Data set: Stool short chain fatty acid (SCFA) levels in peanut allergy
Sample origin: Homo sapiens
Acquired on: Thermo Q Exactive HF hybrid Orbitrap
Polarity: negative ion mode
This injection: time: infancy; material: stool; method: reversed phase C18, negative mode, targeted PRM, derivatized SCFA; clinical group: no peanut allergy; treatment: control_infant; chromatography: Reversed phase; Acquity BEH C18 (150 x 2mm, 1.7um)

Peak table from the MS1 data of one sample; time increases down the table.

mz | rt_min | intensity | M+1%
208.0727 | 5.49 | 5.6e3 | -
436.8782 | 5.50 | 1.1e4 | -
271.9250 | 5.50 | 8.1e3 | -
178.9937 | 5.50 | 7.9e3 | -
418.8468 | 5.50 | 7.8e3 | -
250.8878 | 5.50 | 7.4e3 | -
423.8437 | 5.50 | 7.1e3 | -
252.9037 | 5.50 | 6.8e3 | -
294.9154 | 5.50 | 6.1e3 | -
166.9427 | 5.50 | 5.6e3 | -
174.9966 | 5.51 | 2.5e4 | -
182.9455 | 5.51 | 8.5e3 | -
438.8747 | 5.51 | 6.7e3 | -
250.8844 | 5.51 | 6.6e3 | -
401.8837 | 5.51 | 6.1e3 | -
180.0837 | 5.51 | 1.5e4 | -
333.8955 | 5.51 | 1.0e4 | -
195.0636 | 5.51 | 9.3e3 | -
183.9127 | 5.51 | 7.7e3 | -
209.9189 | 5.51 | 7.3e3 | -
187.9341 | 5.51 | 6.8e3 | -
284.9547 | 5.51 | 6.0e3 | -
463.8965 | 5.51 | 6.0e3 | -
232.9869 | 5.51 | 6.0e3 | -
190.9750 | 5.51 | 5.4e3 | -
199.8992 | 5.52 | 1.4e4 | -
442.8949 | 5.52 | 1.1e4 | -
199.0973 | 5.52 | 5.7e3 | -
163.0394 | 5.52 | 5.6e3 | -
366.1724 | 5.52 | 1.9e4 | -
360.9749 | 5.52 | 7.0e3 | -
263.8898 | 5.52 | 6.4e3 | -
182.0476 | 5.52 | 5.9e3 | -
464.8794 | 5.52 | 5.9e3 | -
457.1426 | 5.52 | 5.7e3 | -
181.0380 | 5.53 | 2.3e4 | -
218.0152 | 5.53 | 1.7e4 | -
324.9644 | 5.53 | 1.6e4 | -
180.8131 | 5.53 | 8.0e3 | -
278.9715 | 5.53 | 7.7e3 | -
316.0170 | 5.53 | 7.2e3 | -
366.9314 | 5.53 | 6.4e3 | -
278.9304 | 5.53 | 1.3e4 | -
339.9125 | 5.53 | 8.8e3 | -
198.9224 | 5.53 | 6.8e3 | -
235.9625 | 5.53 | 6.6e3 | -
261.8928 | 5.53 | 6.6e3 | -
355.8940 | 5.53 | 6.2e3 | -
264.0743 | 5.53 | 8.8e3 | -
392.1222 | 5.53 | 8.2e3 | -
482.8126 | 5.53 | 7.4e3 | -
193.9319 | 5.53 | 6.4e3 | -
164.8949 | 5.53 | 6.2e3 | -
199.8993 | 5.54 | 1.7e4 | -
279.9382 | 5.54 | 1.2e4 | -
168.0021 | 5.54 | 1.0e4 | -
156.8944 | 5.54 | 7.5e3 | -
303.9504 | 5.54 | 7.1e3 | -
384.8757 | 5.54 | 7.0e3 | -
420.1171 | 5.54 | 6.5e3 | -
162.9818 | 5.54 | 6.3e3 | -
226.9001 | 5.54 | 5.9e3 | -
222.8859 | 5.54 | 5.4e3 | -
276.9325 | 5.54 | 2.1e4 | -
304.9071 | 5.54 | 1.4e4 | -
374.1114 | 5.54 | 1.1e4 | -
232.7641 | 5.54 | 6.1e3 | -
196.9435 | 5.54 | 5.9e3 | -
314.9358 | 5.55 | 1.8e4 | -
276.9226 | 5.55 | 7.5e3 | -
164.9987 | 5.55 | 6.0e3 | -
184.8893 | 5.55 | 5.7e3 | -
316.8969 | 5.55 | 5.4e3 | -
310.0687 | 5.55 | 9.1e3 | -
316.9327 | 5.55 | 6.3e3 | -
392.9524 | 5.56 | 1.3e4 | -
306.9039 | 5.56 | 1.0e4 | -
363.8897 | 5.56 | 7.0e3 | -
384.8631 | 5.56 | 6.3e3 | -
277.9405 | 5.56 | 2.1e4 | -
204.9367 | 5.56 | 7.5e3 | -
417.9259 | 5.57 | 8.9e3 | -
155.0707 | 5.57 | 5.4e3 | -
294.0350 | 5.57 | 2.7e4 | -
279.1103 | 5.57 | 1.4e4 | -
411.8556 | 5.57 | 5.5e3 | -
377.8582 | 5.57 | 6.9e3 | -
271.9249 | 5.57 | 6.8e3 | -
208.0726 | 5.57 | 6.7e3 | -
301.0795 | 5.58 | 2.7e4 | -
174.9977 | 5.58 | 2.3e4 | -
396.9858 | 5.58 | 1.2e4 | -
294.8856 | 5.58 | 1.1e4 | -
352.0770 | 5.58 | 8.6e3 | -
378.0095 | 5.58 | 8.1e3 | -
315.0590 | 5.58 | 7.8e3 | -
256.9375 | 5.58 | 6.1e3 | -
174.9335 | 5.58 | 5.7e3 | -
192.9707 | 5.58 | 5.6e3 | -
173.9257 | 5.58 | 5.3e3 | -
382.0213 | 5.58 | 3.2e4 | -
310.0219 | 5.58 | 2.8e4 | -
176.8168 | 5.58 | 2.6e4 | -
199.8993 | 5.58 | 1.4e4 | -
306.0714 | 5.58 | 1.4e4 | -
180.0845 | 5.58 | 1.2e4 | -
332.9227 | 5.58 | 1.2e4 | -
274.0606 | 5.58 | 1.2e4 | -
404.0032 | 5.58 | 1.2e4 | -
336.0157 | 5.58 | 9.5e3 | -
486.9556 | 5.58 | 8.2e3 | -
181.9264 | 5.58 | 7.5e3 | -
295.9059 | 5.58 | 7.3e3 | -
303.9505 | 5.58 | 6.2e3 | -
272.9447 | 5.58 | 5.3e3 | -
442.9916 | 5.59 | 1.6e4 | -
337.0410 | 5.59 | 1.5e4 | -
418.9680 | 5.59 | 1.4e4 | -
450.0090 | 5.59 | 1.3e4 | -
410.0204 | 5.59 | 1.0e4 | -
350.0308 | 5.59 | 8.9e3 | -
168.9056 | 5.59 | 8.5e3 | -
151.0118 | 5.59 | 7.6e3 | -
154.9275 | 5.59 | 7.5e3 | -
402.8995 | 5.59 | 6.9e3 | -
464.9733 | 5.59 | 6.8e3 | -
263.8898 | 5.59 | 6.6e3 | -
254.9418 | 5.59 | 6.1e3 | -
226.9006 | 5.59 | 5.9e3 | -
372.0127 | 5.59 | 5.7e3 | -
253.0603 | 5.60 | 2.0e4 | -
168.9233 | 5.60 | 1.8e4 | -
234.0523 | 5.60 | 1.3e4 | -
456.0259 | 5.60 | 1.3e4 | -
401.9263 | 5.60 | 9.3e3 | -
312.0190 | 5.60 | 9.2e3 | -
183.9127 | 5.60 | 6.5e3 | -
226.9115 | 5.60 | 6.4e3 | -
421.8431 | 5.60 | 6.3e3 | -
189.0530 | 5.60 | 6.1e3 | -
199.8994 | 5.60 | 1.6e4 | -
232.7641 | 5.60 | 6.2e3 | -
169.0865 | 5.60 | 5.6e3 | -
295.8822 | 5.61 | 7.3e3 | -
414.8907 | 5.61 | 5.6e3 | -
206.0570 | 5.61 | 7.5e3 | -
182.9881 | 5.61 | 5.7e3 | -
172.8674 | 5.62 | 8.9e3 | -
384.8631 | 5.62 | 5.8e3 | -
231.9557 | 5.62 | 5.4e3 | -
166.9427 | 5.63 | 7.4e3 | -
418.8469 | 5.63 | 6.7e3 | -
300.9325 | 5.63 | 5.8e3 | -
398.8874 | 5.63 | 5.7e3 | -
447.9104 | 5.63 | 5.5e3 | -
166.0132 | 5.63 | 5.5e3 | -
160.8414 | 5.63 | 1.1e4 | -
187.8732 | 5.63 | 6.5e3 | -
168.9197 | 5.63 | 6.2e3 | -
359.8533 | 5.63 | 5.3e3 | -
392.1334 | 5.64 | 2.2e4 | -
365.1142 | 5.64 | 1.1e4 | -
209.9189 | 5.64 | 7.5e3 | -
331.0902 | 5.64 | 6.1e3 | -
250.8878 | 5.64 | 6.0e3 | -
286.9127 | 5.64 | 9.0e3 | -
427.0361 | 5.64 | 8.3e3 | -
267.8484 | 5.64 | 8.2e3 | -
443.1307 | 5.64 | 7.3e3 | -
155.8735 | 5.64 | 5.9e3 | -
423.8440 | 5.64 | 5.8e3 | -
250.8844 | 5.64 | 5.6e3 | -
185.0428 | 5.64 | 5.3e3 | -
276.9226 | 5.65 | 7.1e3 | -
198.9224 | 5.65 | 6.4e3 | -
192.9708 | 5.65 | 5.7e3 | -
318.9528 | 5.65 | 5.6e3 | -
365.8900 | 5.65 | 9.7e3 | -
356.9415 | 5.65 | 6.3e3 | -
199.0022 | 5.65 | 5.8e3 | -
222.8860 | 5.65 | 5.7e3 | -
271.9023 | 5.65 | 5.7e3 | -
163.0394 | 5.65 | 5.7e3 | -
174.9139 | 5.66 | 2.4e4 | -
273.0636 | 5.66 | 1.4e4 | -
303.9503 | 5.66 | 6.9e3 | -
172.9408 | 5.66 | 2.9e4 | -
489.8303 | 5.66 | 8.4e3 | -
254.9419 | 5.66 | 6.1e3 | -
463.8969 | 5.66 | 5.4e3 | -
155.0707 | 5.67 | 7.7e3 | -
294.0738 | 5.67 | 7.3e3 | -
288.9150 | 5.67 | 5.8e3 | -
355.8939 | 5.68 | 7.8e3 | -
227.9669 | 5.68 | 7.5e3 | -
366.9314 | 5.68 | 7.2e3 | -
344.9797 | 5.68 | 7.1e3 | -
174.9966 | 5.68 | 2.4e4 | -
250.9651 | 5.68 | 1.3e4 | -
181.9170 | 5.68 | 1.1e4 | -
274.9608 | 5.68 | 9.1e3 | -
308.9168 | 5.69 | 1.5e4 | -
180.8129 | 5.69 | 1.2e4 | -
324.8828 | 5.69 | 1.0e4 | -
210.9370 | 5.69 | 9.6e3 | -
222.9617 | 5.69 | 9.1e3 | -
183.0656 | 5.69 | 7.2e3 | -
255.9222 | 5.69 | 7.2e3 | -
339.9086 | 5.69 | 6.6e3 | -
162.9818 | 5.69 | 6.5e3 | -
174.0015 | 5.69 | 1.2e4 | -
297.9623 | 5.69 | 1.2e4 | -
269.9066 | 5.69 | 1.1e4 | -
233.1159 | 5.69 | 9.7e3 | -
354.8963 | 5.69 | 9.3e3 | -
237.9077 | 5.69 | 8.5e3 | -
252.9971 | 5.70 | 1.8e4 | -
212.9791 | 5.70 | 1.5e4 | -
247.9627 | 5.70 | 1.2e4 | -
481.8775 | 5.70 | 8.1e3 | -
188.9072 | 5.70 | 1.6e4 | -
314.9246 | 5.70 | 1.2e4 | -
420.9076 | 5.70 | 1.1e4 | -
288.1116 | 5.70 | 1.1e4 | -
385.9397 | 5.70 | 7.4e3 | -
326.1001 | 5.70 | 1.6e4 | -
277.0026 | 5.71 | 3.1e4 | -
379.9227 | 5.71 | 1.3e4 | -
166.9261 | 5.71 | 1.1e4 | -
323.9384 | 5.72 | 2.9e4 | -
174.9966 | 5.72 | 2.4e4 | -
413.8899 | 5.72 | 2.3e4 | -
235.9907 | 5.72 | 1.6e4 | -
334.9119 | 5.72 | 3.0e4 | -
295.0532 | 5.73 | 2.5e4 | -
340.0035 | 5.73 | 2.2e4 | -
235.8624 | 5.73 | 1.8e4 | -
288.9538 | 5.73 | 1.5e4 | -
404.9726 | 5.73 | 1.4e4 | -
293.9825 | 5.73 | 2.8e4 | -
300.9971 | 5.73 | 2.3e4 | -
407.9912 | 5.73 | 2.2e4 | -
279.0005 | 5.73 | 2.1e4 | -
196.3430 | 5.73 | 1.7e4 | -
291.9562 | 5.74 | 3.2e4 | -
273.0926 | 5.74 | 2.5e4 | -
257.9194 | 5.74 | 1.9e4 | -
320.9042 | 5.74 | 1.9e4 | -
471.9573 | 5.74 | 1.9e4 | -
395.9093 | 5.74 | 1.4e4 | -
447.0532 | 5.74 | 3.0e4 | -
333.9673 | 5.74 | 2.9e4 | -
448.0716 | 5.74 | 2.9e4 | -
343.0071 | 5.74 | 2.7e4 | -
174.9145 | 5.74 | 2.7e4 | -
150.0189 | 5.74 | 2.5e4 | -
333.0516 | 5.74 | 2.1e4 | -
450.0720 | 5.74 | 2.0e4 | -
204.9666 | 5.74 | 1.9e4 | -
304.1438 | 5.74 | 1.3e4 | -
176.0460 | 5.75 | 3.0e4 | -
399.9578 | 5.75 | 3.0e4 | -
266.0673 | 5.75 | 3.0e4 | -
298.9438 | 5.75 | 2.6e4 | -
179.0648 | 5.75 | 2.6e4 | -
200.1660 | 5.75 | 2.4e4 | -
433.1339 | 5.75 | 2.1e4 | -
294.9539 | 5.75 | 2.1e4 | -
286.9703 | 5.75 | 1.8e4 | -
490.0507 | 5.75 | 1.8e4 | -
350.9245 | 5.75 | 1.7e4 | -
193.3413 | 5.75 | 1.4e4 | -
379.9227 | 5.75 | 1.4e4 | -
203.3274 | 5.75 | 3.0e4 | -
292.0251 | 5.75 | 3.0e4 | -
442.0341 | 5.75 | 2.1e4 | -
293.9539 | 5.75 | 2.0e4 | -
155.0307 | 5.75 | 2.0e4 | -
180.9297 | 5.75 | 1.7e4 | -
233.1157 | 5.76 | 2.3e4 | -
230.8870 | 5.76 | 2.2e4 | -
292.0346 | 5.76 | 1.8e4 | -
413.8900 | 5.76 | 1.6e4 | -
282.0736 | 5.77 | 3.4e4 | -
474.9554 | 5.77 | 3.1e4 | -
296.9726 | 5.77 | 3.1e4 | -
283.9137 | 5.77 | 2.2e4 | -
317.9519 | 5.77 | 1.9e4 | -
339.9883 | 5.77 | 1.8e4 | -
275.9816 | 5.77 | 1.8e4 | -
437.8491 | 5.77 | 1.6e4 | -
248.9002 | 5.77 | 3.3e4 | -
343.0020 | 5.77 | 2.3e4 | -
188.9332 | 5.77 | 2.1e4 | -
209.9352 | 5.77 | 2.0e4 | -
273.9839 | 5.77 | 1.9e4 | -
424.8191 | 5.77 | 1.8e4 | -
184.9175 | 5.77 | 1.5e4 | -
354.9578 | 5.77 | 1.2e4 | -
320.9194 | 5.78 | 2.8e4 | -
174.9148 | 5.78 | 2.5e4 | -
198.1292 | 5.78 | 2.1e4 | -
252.9970 | 5.78 | 1.7e4 | -
295.0532 | 5.78 | 1.6e4 | -
230.0966 | 5.78 | 1.5e4 | -
157.0499 | 5.78 | 1.3e4 | -
278.0899 | 5.78 | 3.1e4 | -
231.0310 | 5.78 | 2.6e4 | -
428.1090 | 5.78 | 2.5e4 | -
305.9181 | 5.78 | 2.2e4 | -
411.8944 | 5.78 | 1.7e4 | -
229.9723 | 5.78 | 1.6e4 | -
330.9485 | 5.78 | 1.6e4 | -
282.9369 | 5.79 | 2.6e4 | -
292.9461 | 5.79 | 2.4e4 | -
343.8677 | 5.79 | 1.9e4 | -
433.1339 | 5.79 | 9.8e3 | -
166.9262 | 5.79 | 2.2e4 | -
191.1080 | 5.79 | 2.1e4 | -
257.9194 | 5.79 | 1.9e4 | -
181.9374 | 5.79 | 1.7e4 | -
336.8595 | 5.79 | 1.4e4 | -
309.8706 | 5.80 | 1.8e4 | -
199.9360 | 5.80 | 2.1e4 | -
239.0150 | 5.80 | 1.2e4 | -
221.9028 | 5.80 | 1.1e4 | -
333.8955 | 5.80 | 9.5e3 | -
356.8313 | 5.81 | 1.6e4 | -
239.1291 | 5.81 | 1.5e4 | -
442.8949 | 5.81 | 1.3e4 | -
273.9190 | 5.81 | 1.3e4 | -
263.0789 | 5.81 | 1.2e4 | -
396.8824 | 5.81 | 1.1e4 | -
256.9210 | 5.81 | 1.4e4 | -
296.0892 | 5.81 | 1.4e4 | -
247.9627 | 5.81 | 1.2e4 | -
390.8752 | 5.81 | 1.0e4 | -
155.0455 | 5.81 | 9.0e3 | -
193.3418 | 5.81 | 6.9e3 | -
174.9154 | 5.82 | 2.0e4 | -
185.0815 | 5.82 | 1.1e4 | -
190.8881 | 5.82 | 1.0e4 | -
188.8873 | 5.82 | 8.3e3 | -
489.8720 | 5.82 | 7.6e3 | -
330.8997 | 5.82 | 1.4e4 | -
228.9603 | 5.82 | 1.2e4 | -
417.9259 | 5.82 | 9.8e3 | -
155.0307 | 5.82 | 8.3e3 | -
430.8622 | 5.82 | 1.4e4 | -
199.8988 | 5.82 | 1.4e4 | -
288.9370 | 5.82 | 1.2e4 | -
324.8828 | 5.82 | 1.1e4 | -
244.9398 | 5.82 | 1.0e4 | -
180.9121 | 5.82 | 9.1e3 | -
348.8597 | 5.82 | 9.0e3 | -
287.9132 | 5.82 | 8.7e3 | -
222.8859 | 5.82 | 7.1e3 | -
462.8796 | 5.83 | 1.5e4 | -
301.0311 | 5.83 | 8.9e3 | -
160.8921 | 5.83 | 8.1e3 | -
192.9707 | 5.83 | 7.1e3 | -
318.9527 | 5.83 | 5.7e3 | -
436.8780 | 5.83 | 1.3e4 | -
388.8920 | 5.83 | 1.2e4 | -
352.8727 | 5.83 | 1.1e4 | -
207.9844 | 5.83 | 8.2e3 | -
315.8644 | 5.83 | 7.6e3 | -
174.9971 | 5.84 | 2.3e4 | -
156.9869 | 5.84 | 8.7e3 | -
402.8995 | 5.84 | 7.9e3 | -
254.9419 | 5.84 | 7.8e3 | -
356.9247 | 5.84 | 7.0e3 | -
178.9937 | 5.84 | 6.8e3 | -
369.9224 | 5.84 | 5.9e3 | -
199.8991 | 5.84 | 1.3e4 | -
191.1075 | 5.84 | 8.5e3 | -
421.8432 | 5.84 | 7.4e3 | -
272.9447 | 5.84 | 7.0e3 | -
284.9326 | 5.84 | 6.5e3 | -
173.9257 | 5.84 | 5.9e3 | -
401.1716 | 5.85 | 1.9e4 | -
249.9194 | 5.85 | 1.0e4 | -
181.9170 | 5.85 | 9.7e3 | -
271.9249 | 5.85 | 7.4e3 | -
355.8938 | 5.85 | 7.1e3 | -
242.8761 | 5.85 | 6.3e3 | -
345.8648 | 5.85 | 5.7e3 | -
292.9094 | 5.85 | 1.6e4 | -
234.1582 | 5.85 | 9.5e3 | -
180.8122 | 5.85 | 8.4e3 | -
447.1773 | 5.85 | 7.7e3 | -
464.1673 | 5.85 | 5.7e3 | -
215.0097 | 5.86 | 3.0e4 | -
326.1000 | 5.86 | 1.6e4 | -
235.8634 | 5.86 | 1.3e4 | -
273.9237 | 5.86 | 1.0e4 | -
283.9474 | 5.86 | 1.0e4 | -
199.9394 | 5.86 | 9.1e3 | -
291.8656 | 5.86 | 7.0e3 | -
326.8550 | 5.86 | 6.8e3 | -
